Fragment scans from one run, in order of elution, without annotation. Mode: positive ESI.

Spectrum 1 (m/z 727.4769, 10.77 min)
ProductMz  Intensity
184.8900   0.317
226.9533   0.383
252.8706   0.401
320.8677   0.706
371.1609   0.383
377.7196   0.311
388.8583   0.347
430.9198   0.563
476.3148   0.377
524.8293   0.551
525.8276   0.503
566.8671   0.455
592.8011   0.341
594.6540   0.347
613.8732   0.317
685.4279   1.000
686.4351   0.371
725.4301   0.521

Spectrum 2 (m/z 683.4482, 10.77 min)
ProductMz  Intensity
173.0877   0.711
193.0786   0.623
226.9499   0.957
238.9078   0.623
248.2102   0.638
269.2274   0.855
287.1456   0.725
305.2429   0.754
430.9048   1.000
447.2859   0.696
502.8942   0.739
537.3408   0.652
548.8574   0.667
561.3587   0.638
613.3460   0.754
621.4091   0.681
626.9384   0.696
680.4296   0.681

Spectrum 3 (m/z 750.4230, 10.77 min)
ProductMz  Intensity
226.9476   0.135
331.2270   0.076
357.2447   0.083
417.2690   0.081
569.3706   0.076
579.8713   0.077
631.4114   0.102
683.4288   0.110
694.3340   0.090
709.3779   1.000
710.3766   0.742
711.3758   0.624
711.5156   0.078
712.3724   0.266
713.4001   0.125
746.8470   0.292
747.8420   0.238
748.8455   0.090

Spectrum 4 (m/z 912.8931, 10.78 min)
ProductMz  Intensity
111.1034   0.054
143.1065   0.060
158.9639   0.184
226.9497   0.192
257.1505   0.056
268.9742   0.057
306.9212   0.060
315.1558   0.055
438.4958   0.064
441.2930   0.072
468.3042   0.066
470.2443   0.053
494.5637   1.000
495.5658   0.405
495.6720   0.055
496.5670   0.080
578.8557   0.059
589.2982   0.060

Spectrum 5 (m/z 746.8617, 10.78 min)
ProductMz  Intensity
158.9646   0.071
226.9488   0.148
297.0883   0.068
329.2125   0.068
361.1952   0.189
362.1982   0.207
362.9363   0.073
366.7263   0.088
387.2324   0.086
431.2763   0.101
432.2763   0.093
608.8683   0.078
678.5817   0.086
693.3426   0.114
709.3746   1.000
710.3780   0.309
711.3939   0.219
744.4548   0.069

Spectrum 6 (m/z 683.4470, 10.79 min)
ProductMz  Intensity
125.0489   0.617
136.1180   0.630
158.9618   0.685
165.1630   0.617
210.0429   0.617
215.1240   0.589
217.0813   0.589
227.1210   0.603
362.9214   1.000
409.1938   0.617
489.2328   0.617
527.1113   0.671
601.5027   0.617
613.3495   0.918
663.4455   0.617
679.6039   0.603
681.4174   0.644
681.5274   0.713

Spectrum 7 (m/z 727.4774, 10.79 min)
ProductMz  Intensity
216.9205   0.132
226.9519   0.371
301.1606   0.161
315.8701   0.149
320.8611   0.216
337.9403   0.158
366.8905   0.132
422.8904   0.190
441.3042   0.193
442.3206   0.135
483.8769   0.138
524.8108   0.371
532.3746   0.147
633.7596   0.144
657.3438   0.138
685.4391   1.000
704.9905   0.161
711.4046   0.135

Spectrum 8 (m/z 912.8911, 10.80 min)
ProductMz  Intensity
158.9633   0.084
226.9532   0.314
243.9300   0.073
352.8968   0.069
362.9099   0.075
430.9133   0.069
432.9277   0.106
433.3005   0.069
441.2969   0.139
455.2896   0.077
494.5635   1.000
494.6581   0.089
494.8529   0.070
495.5646   0.296
496.5681   0.179
498.9016   0.086
557.2124   0.077
678.4577   0.077

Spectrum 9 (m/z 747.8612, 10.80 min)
ProductMz  Intensity
146.0381   0.043
226.9472   0.059
281.1840   0.041
289.2271   0.036
294.9449   0.048
362.9403   0.043
430.9118   0.050
452.2797   0.038
504.8200   0.042
537.3273   0.042
610.9064   0.042
635.4342   0.051
693.3379   0.041
709.3758   1.000
710.3826   0.354
711.3749   0.261
712.3843   0.048
730.4607   0.043

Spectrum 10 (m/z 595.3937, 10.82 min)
ProductMz  Intensity
135.1121   0.319
139.0642   0.377
184.8881   0.645
226.9519   1.000
254.2800   0.355
254.8706   0.362
287.1492   0.355
315.1348   0.341
321.8622   0.319
344.3366   0.377
362.9230   0.377
390.2503   0.326
442.2871   0.406
525.2876   0.449
526.2838   0.428
531.5266   0.486
593.3519   0.413
593.4371   0.587

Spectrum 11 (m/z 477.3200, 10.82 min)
ProductMz  Intensity
129.0668   0.397
153.1161   0.458
194.1283   0.488
226.9531   0.351
238.0352   0.359
251.0909   0.427
275.1559   0.458
301.1676   0.344
305.2501   0.450
341.2744   0.427
352.9245   0.351
365.3165   1.000
421.3038   0.847
441.2563   0.504
458.0204   0.351
473.3617   0.344
475.3187   0.580
475.3601   0.633

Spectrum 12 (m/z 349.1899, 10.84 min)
ProductMz  Intensity
134.9940   0.507
148.1936   0.753
185.1092   0.480
197.9653   0.468
226.9468   0.805
280.8433   0.559
312.0365   0.610
318.1647   0.520
338.6978   0.728
347.1319   0.883
347.1700   1.000
347.2494   0.390

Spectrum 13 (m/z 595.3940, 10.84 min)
ProductMz  Intensity
133.0906   0.382
158.9693   0.500
158.9982   0.349
171.0669   0.342
226.9517   0.697
254.2828   0.599
256.9590   0.329
294.9392   0.349
297.3249   0.316
312.2896   0.335
320.8575   0.651
362.9234   0.382
388.8555   0.625
456.6536   0.322
509.2805   0.355
525.2827   1.000
562.3586   0.322
593.4330   0.342

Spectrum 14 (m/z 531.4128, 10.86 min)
ProductMz  Intensity
135.0033   0.124
158.9617   0.207
166.0825   0.115
226.9483   1.000
279.1897   0.359
279.3413   0.134
294.9414   0.113
455.3038   0.176
477.6668   0.129
478.3892   0.113
499.8329   0.141
500.7365   0.138
527.2711   0.115
528.3901   0.113
528.5543   0.153
529.3165   0.399
529.3929   0.131
529.8109   0.336

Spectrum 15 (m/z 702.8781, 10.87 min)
ProductMz  Intensity
158.9624   0.154
162.0977   0.085
201.1312   0.099
226.9496   0.526
252.1674   0.080
301.2124   0.085
362.9276   0.262
368.2023   0.093
375.1943   0.086
430.9119   1.000
498.8976   0.174
539.3406   0.086
566.8833   0.178
568.9767   0.082
621.9007   0.090
661.4578   0.083
699.4102   0.123
700.4648   0.125

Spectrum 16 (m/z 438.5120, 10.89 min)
ProductMz  Intensity
187.2229   0.973
226.9528   0.919
242.2829   0.986
243.2881   1.000
371.1620   0.933
435.2169   1.000

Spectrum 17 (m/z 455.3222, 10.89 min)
ProductMz  Intensity
144.9296   0.451
175.0265   0.392
184.8882   1.000
224.0103   0.529
244.0524   0.412
245.0608   0.402
252.8802   0.412
252.9087   0.520
288.9136   0.392
315.1538   0.784
329.1311   0.431
330.1248   0.402
362.9229   0.471
452.2443   0.392
452.5357   0.392
453.2269   0.392
453.2854   0.461
453.3326   0.451

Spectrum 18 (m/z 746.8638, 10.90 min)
ProductMz  Intensity
200.9472   0.030
284.1264   0.028
349.2230   0.026
444.8670   0.026
653.3159   0.032
654.3407   0.030
693.3517   0.046
694.3610   0.037
699.4453   0.028
709.3809   1.000
709.6657   0.026
710.3837   0.409
710.5268   0.027
711.3815   0.189
724.9982   0.026
743.4169   0.034
744.4941   0.031
744.8355   0.038

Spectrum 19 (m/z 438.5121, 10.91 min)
ProductMz  Intensity
186.2173   0.757
214.2522   0.757
242.2894   1.000
389.8591   0.757
411.2961   0.786

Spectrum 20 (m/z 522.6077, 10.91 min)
ProductMz  Intensity
122.0937   0.187
133.0822   0.187
177.1102   0.184
181.9503   0.170
199.0601   0.201
214.0841   0.177
228.2273   0.173
244.8428   0.191
252.8755   0.329
270.3159   1.000
285.1742   0.173
305.1681   0.173
442.3004   0.177
455.3098   0.583
482.1951   0.247
519.2836   0.261
520.2955   0.180
520.5850   0.526

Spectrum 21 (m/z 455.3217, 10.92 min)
ProductMz  Intensity
111.0432   0.500
144.9824   0.500
184.8819   0.437
254.2822   0.437
283.2114   0.417
315.1673   0.386
321.0465   0.448
329.1865   0.604
347.9448   0.437
397.2980   0.552
409.2522   0.448
414.2803   1.000
419.2332   0.490
452.1591   0.396
452.2163   0.479
452.3157   0.510
452.7772   0.427
453.0314   0.396

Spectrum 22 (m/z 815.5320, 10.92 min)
ProductMz  Intensity
147.0072   0.505
158.9627   0.660
175.0292   0.553
226.9485   1.000
243.9530   0.466
294.9463   0.563
333.8711   0.446
367.4186   0.446
430.9138   0.903
445.1317   0.524
488.8787   0.495
517.3624   0.495
580.3827   0.476
596.9114   0.505
659.9520   0.476
679.4412   0.456
766.4950   0.476
813.2834   0.476

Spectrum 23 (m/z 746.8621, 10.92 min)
ProductMz  Intensity
150.1001   0.020
226.9494   0.044
362.9231   0.027
455.3133   0.021
683.4274   0.021
693.3483   0.072
694.3640   0.023
709.3811   1.000
710.3845   0.330
711.3799   0.148

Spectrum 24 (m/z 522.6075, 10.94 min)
ProductMz  Intensity
94.0626    0.188
184.8896   0.467
226.9465   0.276
270.3160   1.000
311.3349   0.202
320.8602   0.533
388.8542   0.632
441.2919   0.577
455.3108   0.732
456.1324   0.195
456.3146   0.522
457.3149   0.221
482.3165   0.206
519.3007   0.210
519.3911   0.191
520.3272   0.338
520.3943   0.198
520.5796   0.860

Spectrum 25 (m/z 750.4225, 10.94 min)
ProductMz  Intensity
226.9523   0.021
631.4286   0.022
693.3486   0.049
694.3491   0.022
695.3509   0.038
709.3807   1.000
710.3838   0.481
711.3803   0.489
712.3792   0.180
713.3880   0.061
746.8393   0.040
747.8489   0.046

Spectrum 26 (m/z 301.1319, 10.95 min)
ProductMz  Intensity
95.0865    0.549
103.0545   0.634
184.8843   1.000
256.9887   0.507
258.2729   0.676
264.2435   0.634
271.1109   0.507
299.1080   0.802
299.2113   0.366

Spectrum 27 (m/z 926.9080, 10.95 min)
ProductMz  Intensity
118.0070   0.056
158.9659   0.064
226.9533   0.166
362.9148   0.055
388.8505   0.076
439.5105   0.061
455.3140   0.139
456.3004   0.082
494.5621   1.000
495.5686   0.614
496.5800   0.077
497.5744   0.063
508.5804   0.083
566.8792   0.100
643.2262   0.057
753.4976   0.056
770.8550   0.066
923.5258   0.064

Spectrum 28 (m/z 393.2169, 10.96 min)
ProductMz  Intensity
158.9589   1.000
208.2212   0.366
223.0960   0.342
226.9593   0.683
243.2065   0.301
257.0074   0.317
316.9113   0.284
321.3413   0.358
325.0769   0.317
390.7384   0.471
391.1974   0.309
391.2707   0.317

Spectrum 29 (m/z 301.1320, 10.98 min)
ProductMz  Intensity
113.0950   0.295
177.1124   0.274
179.1817   0.247
184.8866   1.000
211.0454   0.356
245.0851   0.254
252.8760   0.397
262.0446   0.254
283.1723   0.226
299.1101   0.267
299.1441   0.370
299.1759   0.322
299.2151   0.363

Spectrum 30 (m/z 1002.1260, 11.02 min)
ProductMz  Intensity
129.9869   0.073
226.9503   0.329
243.9433   0.078
362.9243   0.150
388.8433   0.109
455.3081   0.107
486.1885   0.070
494.5652   1.000
495.5634   0.313
496.5742   0.093
589.2460   0.078
592.8087   0.115
867.3292   0.087
932.7363   0.081
982.5606   0.090
984.5629   0.098
999.5593   0.135
1000.5488  0.129

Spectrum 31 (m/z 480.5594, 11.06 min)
ProductMz  Intensity
149.0209   0.331
158.9684   0.345
186.2187   0.317
228.2384   0.365
234.8922   0.303
242.2793   0.317
268.2993   0.317
270.3146   0.290
273.7317   0.283
291.2414   0.365
337.1435   0.297
345.2238   0.283
411.2258   0.303
439.2872   0.283
441.2941   1.000
441.8020   0.290
442.3019   0.917
477.1645   0.324

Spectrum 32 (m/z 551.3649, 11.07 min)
ProductMz  Intensity
129.9888   0.235
156.0708   0.105
186.0829   0.096
215.0862   0.096
254.2865   0.122
256.2602   0.148
283.3195   0.109
297.3392   0.115
298.3147   0.102
311.2009   0.107
316.2879   0.105
481.2635   0.268
508.5414   1.000
509.5460   0.275
540.8398   0.131
548.5751   0.139
548.6298   0.170
549.4152   0.259

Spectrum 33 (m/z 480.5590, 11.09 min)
ProductMz  Intensity
121.0679   0.162
133.0904   0.155
141.1605   0.158
149.0204   0.316
209.1461   0.155
217.0602   0.206
232.9948   0.175
242.2836   0.237
244.9063   0.175
283.2561   0.155
336.3642   0.155
437.0109   0.168
439.3564   0.155
441.1605   0.165
441.2964   1.000
442.3064   0.203
463.4959   0.179
477.2819   0.206

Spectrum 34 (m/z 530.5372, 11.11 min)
ProductMz  Intensity
85.9729    0.099
158.9608   0.122
190.9110   0.093
226.9484   1.000
227.9497   0.126
377.7893   0.095
415.9082   0.099
428.8993   0.108
431.3884   0.106
455.3053   0.234
467.3529   0.108
486.3719   0.106
490.9333   0.101
513.3745   0.097
527.2561   0.108
527.2972   0.250
527.4328   0.151
528.3348   0.108

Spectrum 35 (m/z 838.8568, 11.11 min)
ProductMz  Intensity
158.9641   0.165
226.9502   1.000
227.9484   0.138
362.9242   0.146
381.2867   0.119
430.9215   0.377
494.5472   0.140
495.5790   0.119
498.9036   0.242
508.5517   0.108
538.9846   0.110
566.8747   0.227
619.8821   0.129
635.8990   0.144
672.3591   0.114
702.8713   0.371
770.8477   0.146
771.4839   0.212

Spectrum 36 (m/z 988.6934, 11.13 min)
ProductMz  Intensity
226.9521   0.158
227.9531   0.061
341.0398   0.059
342.2209   0.064
344.2150   0.094
430.9199   0.069
494.5665   0.147
495.5836   0.072
498.8911   0.065
709.3815   1.000
709.5069   0.076
709.8939   0.061
710.3824   0.413
711.3809   0.427
712.3812   0.214
713.4030   0.061
939.6895   0.061
984.5700   0.087

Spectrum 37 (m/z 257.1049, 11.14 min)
ProductMz  Intensity
201.1260   0.961
213.1411   1.000
215.1390   0.725
219.0981   0.706
220.2367   0.941
225.1999   0.745

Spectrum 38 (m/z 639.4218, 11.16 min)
ProductMz  Intensity
108.0806   0.540
171.1247   0.287
228.1365   0.333
248.2140   0.287
252.9619   0.293
265.9503   0.307
265.9692   0.547
283.2643   0.540
284.2567   0.380
299.1441   0.320
309.1297   0.340
340.6833   0.353
391.1953   0.300
393.3595   0.314
469.9307   0.293
569.3224   1.000
621.6657   0.300
637.3997   0.540

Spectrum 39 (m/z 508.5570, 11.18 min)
ProductMz  Intensity
155.0730   0.338
246.2338   0.331
256.2641   0.688
257.2701   0.506
270.1422   0.325
284.2913   0.857
331.1709   0.325
397.1234   0.331
421.2119   0.377
437.2406   0.649
438.2259   0.344
441.2996   0.533
442.3000   0.325
480.5096   0.455
500.3160   0.422
505.3826   1.000
506.3933   0.370
506.5232   0.701

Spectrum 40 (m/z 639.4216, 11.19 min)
ProductMz  Intensity
107.0982   0.187
108.0806   1.000
139.1470   0.172
265.9604   0.221
284.2675   0.165
301.1794   0.165
301.2484   0.191
463.7867   0.225
506.9354   0.206
559.2700   0.180
564.4122   0.184
568.0447   0.187
569.3134   0.558
570.3112   0.214
571.2036   0.210
571.3273   0.180
591.2889   0.176
624.5869   0.217

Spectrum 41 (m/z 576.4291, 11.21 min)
ProductMz  Intensity
226.9508   0.108
231.1800   0.063
251.0457   0.203
252.0533   0.065
307.1094   0.655
308.1078   0.078
363.1700   0.699
364.1756   0.115
419.2353   0.129
441.2928   0.062
475.2966   0.567
476.2994   0.153
477.2968   0.070
520.3564   1.000
521.3592   0.295
522.3636   0.084
523.3601   0.060
573.5089   0.056

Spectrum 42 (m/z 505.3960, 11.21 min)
ProductMz  Intensity
122.0925   0.370
158.1518   0.318
226.9508   0.344
249.1458   1.000
250.1465   0.351
256.2662   0.364
265.9652   0.578
274.1508   0.312
284.2948   0.753
290.1765   0.331
298.9689   0.305
343.2490   0.318
363.2221   0.344
386.4706   0.344
437.2269   0.604
441.2953   0.500
502.3027   0.312
503.2935   0.877

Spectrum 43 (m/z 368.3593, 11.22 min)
ProductMz  Intensity
111.1185   0.055
144.1064   0.049
159.1169   0.049
184.8907   0.070
220.1484   0.043
232.9810   0.053
253.8715   0.068
282.3142   1.000
283.3174   0.230
284.3218   0.042
303.1509   0.047
308.3273   0.103
314.1191   0.043
324.3307   0.073
326.3416   0.600
327.3406   0.127
352.3687   0.043
366.4001   0.048

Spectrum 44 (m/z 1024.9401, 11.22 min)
ProductMz  Intensity
158.9672   0.107
197.1549   0.048
226.9502   0.322
227.9603   0.055
294.9424   0.085
363.9279   0.051
397.2418   0.049
430.9190   0.137
494.5646   1.000
495.5662   0.394
496.5716   0.070
497.2747   0.055
498.2784   0.059
498.9005   0.077
566.8882   0.049
636.4300   0.050
787.8516   0.050
960.5488   0.049

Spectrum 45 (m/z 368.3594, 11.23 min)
ProductMz  Intensity
101.0555   0.096
159.1110   0.051
172.2036   0.041
211.2412   0.046
232.9737   0.044
252.0784   0.050
253.8828   0.043
263.2241   0.041
268.2920   0.063
280.2881   0.041
282.3140   1.000
283.3141   0.112
287.2700   0.047
308.3309   0.083
326.3393   0.632
327.3416   0.221
366.1353   0.043
366.3487   0.047

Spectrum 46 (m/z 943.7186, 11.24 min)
ProductMz  Intensity
226.9467   0.095
247.2408   0.120
265.9577   0.093
289.2484   0.116
290.2516   0.067
365.3191   0.098
383.3279   0.461
384.3336   0.087
423.3202   0.351
424.3183   0.092
480.5443   0.076
483.3394   1.000
484.3455   0.338
485.3506   0.082
487.3695   0.081
494.5609   0.224
495.5640   0.148
523.5939   0.081

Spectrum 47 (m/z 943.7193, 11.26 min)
ProductMz  Intensity
215.1730   0.094
226.9487   0.204
271.2337   0.085
289.2533   0.098
365.3197   0.133
383.3291   0.344
384.3310   0.200
423.3174   0.277
424.3243   0.086
438.4977   0.086
439.5108   0.102
480.5441   0.086
483.3398   1.000
484.3439   0.293
494.5618   0.252
495.5632   0.272
523.5980   0.082
605.8873   0.087

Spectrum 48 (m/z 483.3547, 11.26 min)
ProductMz  Intensity
91.0578    0.092
158.9653   0.081
271.2292   0.160
273.2582   0.086
289.2431   0.164
318.2897   0.076
333.1996   0.079
366.3229   0.125
383.3221   0.108
384.3319   0.098
405.0122   0.078
412.9939   0.078
423.3187   0.281
424.3324   0.114
441.2961   0.213
480.5468   0.714
481.2585   1.000
481.5503   0.430

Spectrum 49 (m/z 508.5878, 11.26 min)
ProductMz  Intensity
155.0624   0.275
208.1744   0.299
209.1519   0.275
230.1146   0.281
254.2792   0.281
257.2621   0.371
284.2904   0.467
306.8996   0.287
411.3655   0.299
441.2971   0.725
442.4280   0.281
447.3228   0.383
469.3346   1.000
502.4601   0.329
505.3256   0.515
505.3839   0.353
505.5047   0.635
506.3824   0.934

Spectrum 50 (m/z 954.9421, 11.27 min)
ProductMz  Intensity
128.0712   0.052
210.9172   0.050
226.9467   0.090
297.0876   0.043
306.8891   0.046
395.3296   0.045
423.3247   0.071
430.9101   0.063
483.3371   0.054
484.3308   0.051
494.4928   0.045
494.5626   1.000
495.3380   0.061
495.5652   0.577
496.5674   0.189
522.5884   0.119
617.4597   0.042
887.5092   0.050

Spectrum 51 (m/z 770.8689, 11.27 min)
ProductMz  Intensity
136.1106   0.105
173.0795   0.173
226.9474   1.000
227.9549   0.153
265.9594   0.133
294.9366   0.149
362.9240   0.302
430.9138   0.274
466.7968   0.103
498.8977   0.364
566.8901   0.219
567.9043   0.105
593.4641   0.101
634.8624   0.350
635.8738   0.099
701.5154   0.099
702.8544   0.131
767.5264   0.133

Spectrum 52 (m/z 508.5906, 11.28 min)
ProductMz  Intensity
132.0708   0.260
133.0860   0.240
150.0894   0.255
155.0800   0.310
200.0964   0.255
256.2591   0.400
284.2885   0.375
287.1386   0.350
359.3767   0.260
371.1606   0.285
385.7100   0.350
441.2952   0.635
442.2945   0.585
442.8831   0.270
469.3236   1.000
470.3351   0.290
475.8019   0.260
506.3746   0.475

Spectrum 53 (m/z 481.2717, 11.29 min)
ProductMz  Intensity
149.0225   0.238
164.0188   0.223
175.9535   0.190
184.8952   0.208
212.9718   0.175
217.0575   0.171
227.1686   0.190
243.2121   0.175
248.1410   0.171
264.2391   0.216
393.2040   0.208
411.7335   0.208
419.2305   0.182
438.2772   0.193
441.2916   1.000
442.3008   0.517
443.2998   0.220
479.2813   0.175

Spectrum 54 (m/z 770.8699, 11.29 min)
ProductMz  Intensity
75.8848    0.138
158.9633   0.294
198.9830   0.104
226.9486   1.000
265.9583   0.099
298.0322   0.104
315.1873   0.099
362.9312   0.218
430.9083   0.447
434.2573   0.099
446.2549   0.099
469.9174   0.177
498.8954   0.263
566.8844   0.162
584.3702   0.102
634.8788   0.104
701.3873   0.127
714.4538   0.102

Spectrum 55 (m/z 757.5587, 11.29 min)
ProductMz  Intensity
122.0907   0.078
200.9757   0.073
203.1400   0.071
226.9469   0.083
323.1304   0.067
331.1362   0.071
336.0618   0.068
382.9631   0.066
430.9121   0.097
444.8265   0.070
488.8595   0.068
656.3354   0.086
696.3457   0.071
697.3679   0.111
712.3813   1.000
713.3821   0.599
714.3869   0.254
755.4477   0.213

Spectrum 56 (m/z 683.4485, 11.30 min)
ProductMz  Intensity
158.9622   1.000
226.9501   0.801
254.9501   0.459
309.1362   0.486
309.1852   0.495
341.1164   0.423
362.9268   0.594
363.2462   0.468
408.1077   0.450
443.3133   0.468
483.3824   0.441
494.5633   0.630
603.7407   0.477
613.3495   0.829
618.7384   0.459
631.7573   0.477
680.8812   0.459
681.4246   0.748

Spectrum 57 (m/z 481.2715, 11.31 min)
ProductMz  Intensity
137.1323   0.286
141.1609   0.545
178.1200   0.350
207.1655   0.286
213.0710   0.337
226.9521   0.292
234.0844   0.286
243.2498   0.325
254.2896   0.279
270.2883   0.299
287.1459   0.318
311.1656   0.337
397.2169   0.279
411.3346   0.292
411.7216   0.299
441.2919   1.000
442.3090   0.286
479.1977   0.286

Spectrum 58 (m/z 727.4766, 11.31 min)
ProductMz  Intensity
186.1236   0.358
226.9500   0.534
265.9557   0.338
297.2396   0.358
327.2369   0.324
362.9282   1.000
422.8895   0.331
460.9301   0.345
494.5539   0.324
503.0063   0.324
523.2573   0.338
567.0228   0.378
592.8123   0.399
685.4400   0.466
723.5009   0.365
723.7365   0.385
725.3863   0.406
725.4788   0.500

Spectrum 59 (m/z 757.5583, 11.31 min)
ProductMz  Intensity
158.9620   0.087
183.0976   0.101
226.9480   0.171
430.9197   0.131
437.2787   0.087
573.4246   0.097
609.3924   0.092
678.4476   0.092
696.3729   0.133
711.3699   0.122
712.3782   1.000
713.3849   0.779
714.3896   0.304
739.6071   0.090
754.4849   0.095
755.3708   0.125
755.4554   0.320
755.8085   0.117

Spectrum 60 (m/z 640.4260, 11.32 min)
ProductMz  Intensity
108.0742   0.565
122.0910   1.000
143.0305   0.553
219.0977   0.729
226.9490   0.729
227.9557   0.576
248.1289   0.565
252.8824   0.683
265.2695   0.565
287.1581   0.930
300.9743   0.565
303.1962   0.600
312.0229   0.659
391.2143   0.729
569.3102   0.742
570.3064   0.600
598.4706   0.588
606.8990   0.671

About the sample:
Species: Cyanobacteria
Mass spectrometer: maXis
Preparation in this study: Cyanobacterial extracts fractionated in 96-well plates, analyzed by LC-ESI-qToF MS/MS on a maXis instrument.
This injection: method: LC-ESI-qToF MS/MS, maXis
Title: Cyanobacteria
Accession: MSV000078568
